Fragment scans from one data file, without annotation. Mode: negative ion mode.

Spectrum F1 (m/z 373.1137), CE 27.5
59.0125: 4;
109.9997: 8;
125.0233: 6;
137.9947: 8;
139.0027: 6;
153.0183: 100;
154.0262: 7;
167.0340: 6;
168.0419: 44;
169.0497: 17

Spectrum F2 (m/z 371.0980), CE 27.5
69.0332: 12;
79.0175: 5;
97.0282: 7;
107.0126: 18;
125.0232: 17;
135.0077: 12;
151.0027: 17;
166.0262: 100;
167.0339: 20;
371.0974: 7

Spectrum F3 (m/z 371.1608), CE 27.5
59.0125: 3;
108.0807: 3;
121.0522: 5;
132.0444: 5;
136.0757: 100;
137.0792: 4;
153.0423: 4;
158.0238: 7;
190.0501: 30;
222.0765: 26;
339.1346: 3;
371.1607: 50

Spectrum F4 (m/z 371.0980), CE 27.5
59.0125: 4;
81.0333: 7;
83.0125: 3;
123.0440: 43;
125.0233: 7;
167.0340: 100;
168.0374: 4;
191.0341: 21;
209.0447: 10;
371.0982: 3

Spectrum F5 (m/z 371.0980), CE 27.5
57.0332: 9;
59.0125: 20;
71.0125: 23;
72.9917: 5;
75.0074: 45;
85.0282: 19;
87.0075: 19;
89.0232: 6;
99.0073: 9;
101.0232: 3;
117.0334: 8;
129.0183: 23;
134.0364: 76;
149.0601: 5;
159.0293: 7;
160.0156: 4;
175.0395: 6;
177.0396: 100;
178.0427: 4;
193.0499: 68;
195.0503: 83;
371.0980: 88

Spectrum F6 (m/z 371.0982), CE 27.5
57.0332: 12;
59.0125: 32;
71.0126: 38;
75.0074: 62;
85.0282: 26;
87.0075: 22;
99.0075: 14;
101.0231: 7;
121.0283: 35;
123.0439: 15;
129.0182: 25;
134.0363: 77;
149.0236: 45;
164.0470: 31;
165.0395: 26;
167.0341: 40;
177.0396: 100;
193.0499: 65;
195.0502: 66;
223.0605: 33;
249.0622: 8;
371.0980: 69

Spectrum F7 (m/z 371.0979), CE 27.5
59.0125: 16;
71.0125: 4;
91.0177: 31;
101.0232: 3;
135.0077: 34;
167.0340: 100;
168.0375: 4

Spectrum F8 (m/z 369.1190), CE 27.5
57.0332: 3;
59.0125: 9;
71.0125: 6;
85.0282: 18;
103.0388: 29;
121.0284: 100;
122.0316: 3;
135.0441: 47;
163.0390: 5;
369.1186: 73

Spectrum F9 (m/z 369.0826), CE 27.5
55.0176: 3;
57.0332: 16;
59.0125: 8;
71.0126: 10;
72.9918: 4;
73.0282: 3;
83.0125: 9;
85.0282: 100;
101.0232: 5;
111.0077: 25;
119.0489: 8;
121.0284: 13;
129.0184: 34;
133.0285: 4;
147.0291: 5;
163.0390: 8;
181.0506: 8;
191.0192: 4;
205.0349: 23;
223.0456: 37

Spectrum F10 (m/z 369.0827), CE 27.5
57.0332: 14;
59.0125: 8;
71.0127: 11;
75.0073: 4;
83.0125: 9;
85.0282: 83;
93.0332: 3;
101.0233: 8;
103.0388: 8;
111.0076: 31;
119.0491: 7;
122.0237: 45;
129.0183: 28;
136.0394: 12;
147.0287: 4;
163.0389: 6;
173.0447: 6;
205.0346: 31;
223.0453: 100;
224.0493: 4

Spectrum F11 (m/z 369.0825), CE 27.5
59.0125: 10;
85.0282: 6;
111.0077: 6;
119.0490: 9;
121.0284: 100;
122.0316: 5;
169.0136: 3;
181.0498: 56

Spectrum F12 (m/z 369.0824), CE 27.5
55.0175: 4;
57.0332: 16;
59.0125: 16;
71.0125: 11;
72.9917: 3;
73.0282: 4;
83.0127: 10;
85.0282: 90;
101.0232: 9;
111.0076: 31;
119.0491: 12;
121.0284: 45;
129.0183: 32;
163.0028: 3;
163.0389: 5;
181.0498: 32;
190.9976: 5;
205.0346: 36;
206.0212: 6;
223.0453: 100;
369.0816: 4

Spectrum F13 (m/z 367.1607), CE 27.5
55.0174: 4;
57.0331: 3;
59.0125: 58;
71.0125: 39;
73.0282: 16;
83.0125: 10;
85.0282: 26;
87.0074: 4;
89.0232: 9;
99.0074: 6;
101.0232: 43;
113.0233: 15;
134.0362: 18;
159.0288: 4;
161.0445: 17;
173.0443: 3;
191.0551: 5;
193.0498: 23;
235.1182: 100;
236.1213: 6;
265.1285: 3;
367.1604: 29

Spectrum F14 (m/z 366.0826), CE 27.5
116.0494: 5;
160.0394: 100;
161.0428: 5;
204.0296: 5;
366.0826: 18

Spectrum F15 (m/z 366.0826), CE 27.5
160.0394: 100;
161.0430: 4;
204.0297: 12;
366.0825: 58

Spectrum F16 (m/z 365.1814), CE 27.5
59.0125: 100;
71.0125: 21;
73.0282: 5;
85.0282: 7;
89.0232: 12;
101.0231: 14;
113.0232: 11;
119.0341: 5;
161.0445: 5;
161.1179: 5;
305.1606: 10;
323.1707: 26;
365.1834: 5

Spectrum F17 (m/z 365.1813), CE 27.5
59.0125: 100;
71.0125: 19;
73.0282: 5;
85.0282: 8;
89.0232: 11;
101.0232: 13;
103.0387: 4;
113.0232: 9;
119.0338: 4;
161.0444: 5;
161.1171: 4;
185.0794: 6;
265.0923: 3;
305.1606: 7;
307.1033: 5;
323.1706: 23

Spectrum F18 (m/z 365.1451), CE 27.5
59.0125: 100;
71.0125: 60;
73.0282: 5;
85.0282: 10;
87.0075: 4;
89.0231: 3;
101.0232: 12;
113.0232: 7;
147.0653: 15;
161.0447: 7;
173.0813: 3;
263.1133: 13

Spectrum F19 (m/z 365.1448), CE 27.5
59.0125: 83;
71.0126: 12;
85.0282: 5;
89.0233: 5;
101.0233: 7;
103.0388: 3;
113.0233: 7;
160.0394: 100;
191.0556: 4;
204.0293: 4;
265.0919: 7;
323.1703: 3

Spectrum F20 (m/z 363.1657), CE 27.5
59.0125: 100

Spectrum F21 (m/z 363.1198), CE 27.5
59.0125: 14;
71.0125: 5;
82.0285: 32;
83.0125: 4;
101.0231: 4;
122.0602: 5;
136.0394: 26;
164.0344: 36;
182.0450: 3;
194.0451: 23;
195.0527: 6;
196.0608: 26;
244.0982: 5;
245.0922: 4;
270.0767: 4;
271.0723: 4;
287.1036: 100;
288.1071: 7;
331.0932: 46;
332.0967: 4;
363.1187: 8

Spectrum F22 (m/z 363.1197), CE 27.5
59.0125: 23;
71.0125: 5;
82.0285: 36;
83.0126: 3;
101.0232: 4;
122.0600: 4;
136.0393: 23;
164.0343: 38;
194.0450: 21;
195.0529: 7;
196.0607: 26;
244.0975: 7;
245.0931: 4;
259.0726: 3;
270.0766: 5;
271.0719: 3;
287.1035: 100;
288.1072: 8;
331.0933: 36;
332.0960: 3;
363.1199: 6

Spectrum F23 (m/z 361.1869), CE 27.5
59.0125: 100;
71.0791: 5;
217.0716: 36;
218.0724: 3;
285.1339: 12;
301.1660: 85;
302.1665: 13;
319.2294: 4

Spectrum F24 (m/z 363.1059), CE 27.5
59.0125: 54;
71.0125: 18;
85.0281: 14;
89.0230: 21;
93.0336: 5;
97.0958: 5;
101.0233: 14;
111.0072: 5;
113.0231: 14;
119.0336: 10;
165.0758: 18;
179.0555: 8;
303.0015: 10;
327.1293: 100;
328.1340: 6;
332.7615: 6;
363.1061: 24

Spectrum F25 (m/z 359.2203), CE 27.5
59.0125: 22;
277.2171: 100;
278.2204: 9;
359.2198: 21

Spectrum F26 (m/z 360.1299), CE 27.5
59.0125: 9;
123.0315: 4;
138.0550: 100;
139.0587: 3;
257.0151: 4;
272.0383: 4

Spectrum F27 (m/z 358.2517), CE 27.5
52.9112: 51;
59.0125: 46;
102.0235: 46;
303.3622: 50;
329.0275: 100

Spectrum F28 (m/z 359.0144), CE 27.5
59.0125: 100;
174.9916: 28;
201.0245: 25;
217.0024: 93;
359.0144: 4

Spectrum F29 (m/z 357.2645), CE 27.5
57.0332: 56;
59.0125: 3;
71.0489: 12;
85.0645: 19;
97.0646: 3;
99.0802: 3;
129.0908: 5;
139.1117: 12;
143.1067: 53;
144.1101: 3;
173.1542: 2;
201.1491: 4;
297.2432: 2;
311.2598: 6;
313.2744: 78;
314.2787: 8;
315.1813: 3;
357.2643: 100

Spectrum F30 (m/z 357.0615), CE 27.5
121.0284: 100;
122.0318: 4;
181.0651: 7;
225.0551: 6;
313.0717: 8;
357.0614: 29

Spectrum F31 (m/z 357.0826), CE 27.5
59.0125: 4;
71.0125: 3;
85.0281: 4;
108.0205: 100;
109.0285: 44;
152.0105: 60;
153.0184: 24;
357.0824: 56

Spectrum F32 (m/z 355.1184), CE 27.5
65.0019: 5;
79.0176: 5;
83.0126: 2;
93.0334: 4;
119.0491: 43;
120.0525: 2;
121.0284: 5;
125.0596: 11;
135.0075: 2;
136.0155: 11;
149.0598: 6;
163.0027: 4;
164.0106: 5;
165.0184: 9;
167.0705: 5;
173.0602: 2;
187.0394: 2;
191.0704: 3;
217.0500: 7;
235.0606: 13;
337.1086: 3;
355.1184: 100

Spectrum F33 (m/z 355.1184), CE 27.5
59.0125: 4;
65.0019: 5;
79.0176: 5;
85.0283: 3;
93.0333: 5;
119.0491: 45;
121.0284: 5;
125.0598: 12;
135.0080: 2;
136.0156: 13;
149.0598: 7;
163.0025: 4;
164.0106: 5;
165.0184: 9;
167.0703: 5;
191.0704: 2;
217.0499: 7;
235.0609: 16;
283.0607: 3;
285.0753: 2;
337.1078: 4;
355.1185: 100

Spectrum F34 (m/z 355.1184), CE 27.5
59.0125: 4;
65.0019: 5;
79.0176: 5;
85.0283: 3;
93.0333: 5;
119.0491: 45;
121.0284: 5;
125.0598: 12;
135.0080: 2;
136.0156: 13;
149.0598: 7;
163.0025: 4;
164.0106: 5;
165.0184: 9;
167.0703: 5;
191.0704: 2;
217.0499: 7;
235.0609: 16;
283.0607: 3;
285.0753: 2;
337.1078: 4;
355.1185: 100

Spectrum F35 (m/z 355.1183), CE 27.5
65.0020: 4;
79.0176: 4;
83.0126: 2;
93.0333: 3;
119.0491: 39;
121.0284: 5;
125.0597: 11;
135.0078: 2;
136.0157: 13;
149.0596: 6;
163.0029: 4;
164.0105: 5;
165.0185: 9;
167.0704: 5;
173.0599: 2;
179.0344: 2;
191.0706: 2;
217.0502: 6;
235.0608: 14;
283.0617: 2;
337.1078: 4;
355.1184: 100

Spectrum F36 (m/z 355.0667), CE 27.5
57.0332: 13;
59.0125: 7;
71.0125: 5;
85.0282: 100;
111.0074: 3;
119.0489: 3;
129.0183: 8;
147.0289: 12;
191.0189: 28;
209.0296: 32

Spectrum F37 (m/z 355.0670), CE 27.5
57.0332: 13;
59.0124: 10;
71.0125: 5;
85.0282: 100;
111.0076: 6;
119.0489: 3;
129.0182: 8;
147.0288: 10;
163.0389: 4;
191.0189: 24;
209.0296: 28

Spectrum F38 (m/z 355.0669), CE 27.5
57.0332: 9;
59.0125: 6;
71.0125: 5;
85.0282: 100;
111.0077: 5;
129.0184: 7;
133.0134: 3;
147.0289: 11;
191.0190: 39;
209.0296: 79

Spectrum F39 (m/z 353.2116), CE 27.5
96.9588: 8;
163.1119: 92;
164.1153: 5;
177.0912: 71;
178.0944: 5;
353.2115: 100

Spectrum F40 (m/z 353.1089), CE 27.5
59.0125: 15;
67.0176: 4;
71.0124: 11;
72.9917: 5;
74.0625: 3;
85.0281: 3;
87.0074: 11;
89.0230: 5;
93.0333: 54;
96.9587: 11;
101.0232: 9;
111.0439: 5;
113.0231: 6;
119.0333: 4;
129.0185: 3;
155.0346: 4;
157.0515: 3;
173.0447: 25;
191.0551: 21;
263.9223: 3;
334.9644: 4;
353.1085: 100

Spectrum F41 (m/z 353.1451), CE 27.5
59.0125: 72;
71.0125: 36;
73.0281: 14;
83.0125: 8;
85.0282: 17;
89.0233: 10;
95.0126: 3;
99.0074: 7;
101.0232: 33;
113.0231: 17;
159.0288: 3;
161.0449: 14;
221.1025: 100;
222.1065: 3;
251.1149: 4;
353.1453: 22

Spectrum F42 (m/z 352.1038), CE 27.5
59.0125: 6;
85.0281: 5;
102.0549: 47;
121.0284: 6;
128.0342: 50;
146.0449: 100;
149.0234: 42;
164.0470: 38;
173.0444: 4;
175.0025: 4;
179.0707: 21;
190.0267: 9;
205.0502: 14;
223.0605: 15;
241.1444: 5;
262.1075: 5;
334.0931: 10;
352.1034: 24

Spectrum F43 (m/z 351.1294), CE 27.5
59.0125: 100;
71.0124: 12;
73.0281: 6;
85.0282: 5;
101.0232: 6;
103.0389: 6;
113.0233: 5;
161.0447: 8;
351.1288: 7

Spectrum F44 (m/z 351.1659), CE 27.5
59.0125: 100

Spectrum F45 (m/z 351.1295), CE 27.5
57.0332: 7;
59.0125: 14;
71.0125: 9;
73.0281: 17;
85.0282: 17;
87.0439: 16;
101.0232: 4;
103.0389: 100;
113.0232: 3;
115.0389: 11;
117.0544: 3;
145.0497: 7;
146.0450: 4;
149.0235: 4;
247.0818: 10;
265.0933: 5;
321.1187: 8;
333.1182: 3;
351.1292: 63

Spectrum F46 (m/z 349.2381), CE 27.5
57.0331: 10;
59.0125: 13;
69.0332: 5;
69.9741: 6;
71.0125: 21;
71.0490: 5;
72.0202: 15;
73.0281: 10;
87.0438: 100;
97.0645: 7;
99.0438: 7;
127.1120: 5;
139.0754: 19;
153.0910: 21;
153.1273: 6;
205.1955: 10;
261.2216: 28;
269.2264: 8;
277.2178: 11;
287.2380: 19;
305.2484: 54;
306.2510: 5

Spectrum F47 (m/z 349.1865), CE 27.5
55.0175: 3;
57.0331: 3;
58.0046: 4;
59.0125: 100;
71.0125: 75;
73.0282: 7;
83.0125: 6;
85.0282: 21;
89.0231: 50;
95.0126: 4;
99.0074: 4;
101.0232: 37;
102.9850: 4;
113.0233: 23;
119.0339: 19;
143.0338: 4;
161.0443: 13;
179.0547: 3;
187.1331: 8;
349.1869: 17

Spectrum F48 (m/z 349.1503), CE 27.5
59.0125: 100;
71.0125: 5;
89.0230: 3;
113.0233: 3

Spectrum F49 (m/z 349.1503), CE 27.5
59.0125: 100;
71.0125: 4;
174.9912: 6;
190.9769: 3;
206.8232: 3;
217.0026: 20

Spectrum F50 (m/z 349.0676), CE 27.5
59.0125: 100;
61.9870: 78;
71.0126: 9;
85.0283: 6;
89.0232: 8;
101.0230: 5;
107.0495: 4;
130.1305: 4;
155.0109: 4;
157.0959: 4;
161.0597: 11;
173.9938: 5;
175.0395: 5;
189.0906: 8;
205.0498: 5;
229.1227: 5;
235.1345: 6;
277.1442: 5;
287.1658: 5

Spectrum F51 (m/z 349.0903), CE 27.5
59.0125: 39;
71.0125: 23;
73.0284: 7;
77.9370: 5;
85.0283: 9;
89.0232: 27;
89.0278: 5;
101.0234: 14;
102.9847: 10;
113.0232: 14;
117.0316: 5;
119.0338: 8;
151.0604: 7;
179.0554: 11;
191.0554: 15;
217.0525: 8;
240.7361: 5;
289.0247: 9;
313.1138: 100;
349.0929: 82

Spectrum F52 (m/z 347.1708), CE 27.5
59.0125: 100;
71.0125: 8;
85.0282: 4;
101.0232: 5;
113.0233: 3;
305.1603: 6

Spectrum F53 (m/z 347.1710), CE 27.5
59.0125: 100;
71.0125: 12;
73.0281: 4;
85.0282: 6;
89.0231: 4;
101.0231: 9;
113.0232: 5;
161.0446: 5;
305.1602: 11

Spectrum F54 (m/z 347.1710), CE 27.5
59.0125: 100;
71.0125: 12;
73.0282: 4;
85.0283: 5;
89.0232: 5;
101.0232: 7;
113.0232: 5;
161.0445: 4;
305.1604: 9

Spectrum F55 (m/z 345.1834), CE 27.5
58.9901: 30;
59.0125: 39;
64.8918: 39;
78.0468: 29;
87.0259: 32;
291.1943: 62;
309.2072: 72;
315.0137: 65;
330.0366: 100

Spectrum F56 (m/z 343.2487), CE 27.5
59.0124: 1;
69.0330: 1;
83.0490: 1;
99.0802: 8;
111.0802: 1;
121.1009: 2;
125.0962: 1;
137.0957: 1;
165.1276: 1;
171.1017: 12;
175.1119: 1;
193.1226: 14;
194.1254: 1;
197.1536: 1;
211.1333: 3;
225.1490: 19;
226.1528: 1;
243.1597: 7;
293.2126: 2;
311.2227: 1;
325.2391: 1;
343.2485: 100

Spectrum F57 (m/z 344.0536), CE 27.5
149.0236: 5;
170.0362: 7;
172.0157: 11;
174.0310: 4;
198.0319: 4;
201.0189: 4;
202.0264: 22;
213.0183: 4;
214.0264: 10;
229.0137: 4;
230.0215: 14;
242.0217: 10;
257.0087: 7;
258.0164: 30;
270.0167: 4;
286.0117: 65;
287.0156: 4;
301.0349: 20;
314.0067: 30;
329.0300: 100;
330.0344: 9;
344.0531: 27

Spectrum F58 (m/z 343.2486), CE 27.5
59.0124: 1;
69.0330: 1;
99.0802: 5;
121.0286: 2;
121.1012: 5;
125.0961: 1;
127.1116: 1;
137.0961: 2;
139.1112: 1;
171.1017: 30;
172.1052: 1;
193.1226: 10;
211.1327: 1;
225.1489: 13;
226.1516: 1;
243.1600: 5;
293.2119: 2;
343.2486: 100

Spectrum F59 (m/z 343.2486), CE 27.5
59.0126: 2;
121.1012: 10;
137.0962: 2;
171.1017: 62;
172.1050: 2;
313.0352: 2;
343.2486: 100

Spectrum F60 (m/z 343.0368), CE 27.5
59.0125: 100;
157.0341: 5;
159.0136: 4;
201.0248: 71;
202.0263: 7;
285.0402: 4;
313.0352: 6

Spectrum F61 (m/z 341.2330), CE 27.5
59.0125: 6;
69.0331: 2;
70.9091: 1;
71.0125: 3;
83.0489: 2;
84.0204: 1;
89.0233: 3;
97.0647: 11;
101.0231: 1;
119.0339: 1;
125.0960: 2;
171.1017: 6;
179.0552: 1;
193.1225: 14;
211.1328: 3;
221.1187: 2;
225.1491: 21;
225.1713: 1;
226.1518: 1;
243.1599: 10;
253.1436: 1;
341.2329: 100

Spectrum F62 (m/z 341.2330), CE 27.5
59.0123: 2;
69.0332: 2;
71.0125: 1;
83.0490: 2;
84.0204: 8;
97.0283: 2;
97.0647: 10;
99.0437: 2;
119.0854: 1;
137.0963: 1;
165.1275: 1;
171.1017: 20;
172.1048: 1;
193.1226: 13;
211.1338: 2;
225.1489: 18;
226.1526: 1;
243.1598: 8;
253.1424: 1;
291.1961: 2;
305.2121: 1;
341.2328: 100

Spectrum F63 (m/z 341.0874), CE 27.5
59.0125: 42;
71.0126: 13;
75.0075: 11;
85.0283: 5;
87.0075: 4;
89.0233: 8;
101.0230: 5;
113.0231: 4;
121.0284: 100;
135.0286: 6;
135.0442: 4;
149.0233: 5;
159.0288: 4;
161.0598: 5;
177.0396: 16;
179.0550: 4;
189.0549: 18;
219.0507: 13;
223.0608: 4;
299.0767: 4;
341.0830: 5

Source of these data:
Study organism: Citrus trifoliata
Acquired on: Q Exactive
Project: Reference metabolome of Citrus trifoliata, several tissues, redundant spectra removed
